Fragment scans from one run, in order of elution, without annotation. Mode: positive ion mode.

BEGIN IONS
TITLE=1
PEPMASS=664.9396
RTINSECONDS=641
133.0863 4
144.0790 5
166.0901 2
177.1138 6
188.1053 1
210.1182 1
221.1383 2
333.1897 2
377.2145 2
419.2265 1
421.2393 2
471.3245 1
661.4727 3
662.4756 2
663.4276 3
664.9377 100
END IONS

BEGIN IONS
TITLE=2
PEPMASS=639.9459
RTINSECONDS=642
124.0804 21
133.0854 100
144.0767 69
166.0889 62
177.1125 89
210.1163 21
221.1379 26
232.1293 35
283.2638 28
289.1619 20
311.2964 85
312.2961 29
333.1890 29
377.2129 41
421.2386 22
507.2754 22
513.3805 28
527.4105 15
557.4070 16
613.3412 21
END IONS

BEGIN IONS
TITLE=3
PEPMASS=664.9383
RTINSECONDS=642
133.0863 8
144.0771 6
166.0883 3
177.1125 6
311.3017 3
378.2280 3
499.2759 3
661.4778 4
662.4766 3
664.9382 100
END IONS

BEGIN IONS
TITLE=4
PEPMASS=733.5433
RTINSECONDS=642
133.0859 2
184.0739 2
733.5425 100
END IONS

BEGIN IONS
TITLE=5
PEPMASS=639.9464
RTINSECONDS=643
131.0695 23
133.0857 100
144.0763 80
166.0916 45
177.1117 68
188.1045 23
210.1193 17
221.1376 34
283.2647 21
289.1627 18
311.2934 40
333.1884 27
341.3506 16
377.2154 33
419.2195 16
455.3382 15
471.3270 18
479.2458 14
499.2637 22
507.2750 18
569.3049 20
613.3353 16
END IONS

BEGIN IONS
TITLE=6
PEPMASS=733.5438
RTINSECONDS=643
184.0726 2
733.5420 100
END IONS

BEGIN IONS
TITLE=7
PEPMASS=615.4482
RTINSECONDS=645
133.0864 8
144.0789 7
155.0976 1
166.0889 3
177.1124 9
188.1014 2
210.1172 2
221.1413 2
253.2817 2
312.3014 2
331.1738 3
333.1879 5
375.2017 2
377.2111 2
421.2426 3
507.2744 2
569.3110 1
612.4118 2
612.9175 3
613.3409 3
613.4020 3
615.4441 100
END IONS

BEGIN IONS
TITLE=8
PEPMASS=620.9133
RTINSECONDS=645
133.0888 5
144.0762 4
166.0908 5
177.1127 6
188.1034 3
210.1202 2
221.1405 3
333.1888 3
377.2167 4
421.2433 3
441.3549 8
515.3584 3
613.3378 2
617.4495 3
618.4522 2
619.4042 9
620.9127 100
END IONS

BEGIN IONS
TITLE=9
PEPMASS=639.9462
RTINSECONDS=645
133.0854 74
144.0778 34
177.1100 100
188.1037 38
311.2933 37
377.2148 37
637.3078 46
END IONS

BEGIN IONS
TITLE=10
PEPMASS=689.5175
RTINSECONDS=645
686.4521 2
689.5175 100
END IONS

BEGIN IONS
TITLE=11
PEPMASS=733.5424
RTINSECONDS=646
731.5500 4
733.5408 100
END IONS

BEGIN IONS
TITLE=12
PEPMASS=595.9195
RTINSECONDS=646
102.0660 20
133.0853 100
144.0780 61
166.0904 37
177.1125 87
178.1152 21
188.1029 36
221.1387 27
289.1640 20
377.2115 46
421.2388 27
507.2759 19
525.2806 20
569.3160 19
END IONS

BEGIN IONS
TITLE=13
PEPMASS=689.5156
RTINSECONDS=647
209.0771 1
227.1288 2
397.2276 1
483.3684 2
505.3542 2
653.4602 1
686.4481 2
687.4563 2
689.5162 100
END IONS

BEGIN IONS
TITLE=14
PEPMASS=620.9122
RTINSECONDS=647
133.0850 6
144.0789 8
177.1108 10
421.2338 7
441.3550 23
442.3614 9
485.3743 6
619.4007 12
620.9126 100
END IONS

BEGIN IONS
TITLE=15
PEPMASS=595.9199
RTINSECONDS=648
102.0667 25
133.0856 97
144.0764 64
166.0893 62
177.1130 100
188.1031 42
199.0972 25
210.1156 38
221.1391 51
232.1316 38
333.1936 37
377.2195 62
421.2401 38
441.3159 29
463.2523 28
499.3566 25
523.2749 25
569.3149 32
END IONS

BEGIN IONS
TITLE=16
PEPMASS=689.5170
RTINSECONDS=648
171.1010 3
227.1279 5
397.2280 4
415.2327 3
483.3687 4
505.3485 5
689.5170 100
END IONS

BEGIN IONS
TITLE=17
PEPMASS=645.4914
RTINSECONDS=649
161.0975 1
643.4335 2
645.4911 100
END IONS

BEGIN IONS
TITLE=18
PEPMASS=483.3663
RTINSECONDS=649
483.3658 100
END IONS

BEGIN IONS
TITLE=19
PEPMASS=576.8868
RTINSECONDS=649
133.0857 4
144.0754 4
166.0908 4
177.1160 4
333.1898 5
569.3277 4
574.4229 3
575.3758 30
576.8875 100
END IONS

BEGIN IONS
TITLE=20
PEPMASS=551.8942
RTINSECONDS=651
102.0676 27
117.0917 37
133.0856 99
144.0784 42
166.0898 52
177.1127 100
221.1400 35
331.1777 21
333.1879 42
377.2168 36
421.2424 38
457.3107 24
463.2519 33
483.3701 22
525.2822 29
END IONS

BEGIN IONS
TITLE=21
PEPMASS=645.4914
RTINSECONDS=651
642.4135 1
645.4922 100
END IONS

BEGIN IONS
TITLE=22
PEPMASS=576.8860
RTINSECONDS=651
575.3772 53
576.8864 100
END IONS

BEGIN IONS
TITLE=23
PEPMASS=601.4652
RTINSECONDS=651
601.4655 100
END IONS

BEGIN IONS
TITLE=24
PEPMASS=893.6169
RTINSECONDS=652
890.6671 4
891.5986 5
893.6157 100
END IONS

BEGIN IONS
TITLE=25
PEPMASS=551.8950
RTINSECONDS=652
133.0867 100
144.0779 74
166.0932 45
177.1117 56
188.1017 40
221.1397 37
289.1634 28
333.1904 34
377.2135 42
419.2267 19
421.2395 31
537.2905 20
END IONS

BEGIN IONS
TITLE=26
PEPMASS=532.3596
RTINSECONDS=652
133.0865 5
144.0737 6
166.0915 4
177.1135 5
188.1042 3
221.1384 3
377.2099 2
395.2218 2
421.2426 3
481.2649 2
525.2835 4
529.4073 2
530.4072 2
532.3597 100
END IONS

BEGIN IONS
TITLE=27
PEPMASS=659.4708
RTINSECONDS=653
659.4718 100
END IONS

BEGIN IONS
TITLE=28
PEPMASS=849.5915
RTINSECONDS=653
845.6426 3
847.5720 8
849.5908 100
END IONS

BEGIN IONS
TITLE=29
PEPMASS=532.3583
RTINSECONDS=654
133.0851 6
144.0764 5
177.1133 5
333.1876 3
377.2113 3
481.2647 3
525.2886 4
532.3580 100
END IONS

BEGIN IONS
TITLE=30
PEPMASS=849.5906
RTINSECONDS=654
133.0889 2
845.6582 4
847.5698 6
849.5902 100
END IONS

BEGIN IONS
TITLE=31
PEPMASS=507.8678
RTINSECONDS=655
133.0856 96
144.0783 86
177.1132 100
333.1880 82
377.2146 41
481.2646 63
END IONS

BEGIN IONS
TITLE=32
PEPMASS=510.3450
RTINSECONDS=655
133.0857 10
144.0768 6
177.1133 6
188.1022 5
377.2133 5
481.2634 5
507.2862 3
510.3437 100
END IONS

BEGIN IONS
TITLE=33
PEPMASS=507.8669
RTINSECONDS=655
133.0865 100
144.0760 72
177.1130 93
377.2111 37
463.2564 37
END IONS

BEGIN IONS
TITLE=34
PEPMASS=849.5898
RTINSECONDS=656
847.5740 9
849.5908 100
END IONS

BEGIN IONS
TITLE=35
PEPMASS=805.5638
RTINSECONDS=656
133.0835 1
705.5109 1
803.5434 8
805.5629 100
END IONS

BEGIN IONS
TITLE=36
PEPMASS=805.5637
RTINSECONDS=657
133.0847 1
184.0726 1
413.2651 1
745.5411 1
803.5488 5
805.5631 100
END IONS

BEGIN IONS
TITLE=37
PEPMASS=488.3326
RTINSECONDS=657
144.0755 8
177.1100 12
481.2569 9
488.3334 100
END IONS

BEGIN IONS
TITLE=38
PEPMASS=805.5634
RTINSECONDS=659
301.1413 12
413.2664 100
414.2698 39
415.2698 7
805.5635 74
END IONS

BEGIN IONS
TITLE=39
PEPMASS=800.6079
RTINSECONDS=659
301.1421 13
413.2659 100
414.2686 17
800.6124 6
END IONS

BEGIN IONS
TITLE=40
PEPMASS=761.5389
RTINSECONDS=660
184.0733 3
367.3208 1
661.4843 1
701.5158 2
758.5870 1
759.5240 4
761.5386 100
END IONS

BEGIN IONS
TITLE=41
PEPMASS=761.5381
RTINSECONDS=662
184.0728 4
661.4868 1
662.4892 1
701.5200 3
702.5247 1
758.5820 1
759.5211 2
761.5380 100
END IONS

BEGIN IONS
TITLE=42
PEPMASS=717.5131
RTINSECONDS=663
657.4901 2
658.5011 1
715.4968 5
717.5124 100
END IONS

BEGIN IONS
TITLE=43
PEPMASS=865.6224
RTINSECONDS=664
863.6027 6
865.6222 100
END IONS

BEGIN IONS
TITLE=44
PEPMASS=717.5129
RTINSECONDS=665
184.0741 1
657.4943 2
658.4982 1
714.5641 1
715.4971 2
717.5124 100
END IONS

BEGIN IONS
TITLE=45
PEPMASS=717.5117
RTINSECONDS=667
184.0736 4
658.4947 4
715.4950 5
717.5114 100
END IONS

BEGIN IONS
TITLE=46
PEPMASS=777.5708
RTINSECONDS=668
184.0749 3
775.5433 5
777.5704 100
END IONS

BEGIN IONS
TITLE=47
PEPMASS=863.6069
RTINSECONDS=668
133.0886 2
859.6497 2
860.6584 2
861.5909 10
863.6066 100
END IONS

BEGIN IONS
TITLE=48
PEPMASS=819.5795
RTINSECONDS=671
133.0874 1
759.5510 1
815.6323 1
816.6529 2
817.5625 8
819.5786 100
END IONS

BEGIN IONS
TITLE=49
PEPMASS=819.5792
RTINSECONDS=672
759.5544 2
760.5684 1
815.6153 1
816.6426 2
817.5638 17
819.5796 100
END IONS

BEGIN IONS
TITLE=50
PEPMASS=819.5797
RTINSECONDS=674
759.5492 2
815.6504 3
816.6554 2
817.5627 26
819.5787 100
END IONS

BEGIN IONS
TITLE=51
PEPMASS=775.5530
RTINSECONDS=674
133.0853 1
184.0748 1
715.5292 1
716.5335 1
771.6011 1
772.6075 1
773.5368 4
775.5532 100
END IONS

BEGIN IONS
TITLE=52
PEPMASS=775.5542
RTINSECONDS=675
175.1329 1
178.1221 1
184.0732 1
225.2582 1
715.5264 1
716.5351 1
773.5384 9
775.5543 100
END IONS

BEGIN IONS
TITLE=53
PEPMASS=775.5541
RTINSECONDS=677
184.0734 1
715.5356 2
716.5296 1
773.5378 16
775.5532 100
END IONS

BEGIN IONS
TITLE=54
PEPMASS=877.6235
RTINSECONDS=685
133.0873 3
874.6759 3
875.6034 4
877.6232 100
END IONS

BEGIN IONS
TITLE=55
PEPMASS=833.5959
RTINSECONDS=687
147.1040 2
829.6425 1
830.6517 2
831.5787 4
833.5950 100
END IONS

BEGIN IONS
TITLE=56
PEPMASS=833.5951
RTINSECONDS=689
133.0917 4
773.5792 2
830.6490 4
831.5774 6
833.5955 100
END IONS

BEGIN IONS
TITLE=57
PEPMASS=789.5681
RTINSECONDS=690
133.0857 2
184.0711 2
729.5482 2
786.6216 2
787.5520 5
787.6418 2
789.5680 100
END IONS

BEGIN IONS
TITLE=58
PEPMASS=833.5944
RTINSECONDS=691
773.5657 3
831.5756 22
833.5920 100
END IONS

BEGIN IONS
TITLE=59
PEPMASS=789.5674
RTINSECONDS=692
177.1115 1
184.0732 1
225.2674 1
729.5490 2
730.5352 2
785.6210 1
786.6247 1
787.5483 6
789.5675 100
END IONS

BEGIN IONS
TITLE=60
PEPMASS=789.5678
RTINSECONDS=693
184.0732 3
729.5514 3
787.5541 16
789.5684 100
END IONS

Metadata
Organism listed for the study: Homo sapiens
Acquired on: maXis
Health: no asthma
Material: child mattress dust
Data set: Mattress Dust
Keywords: asthma
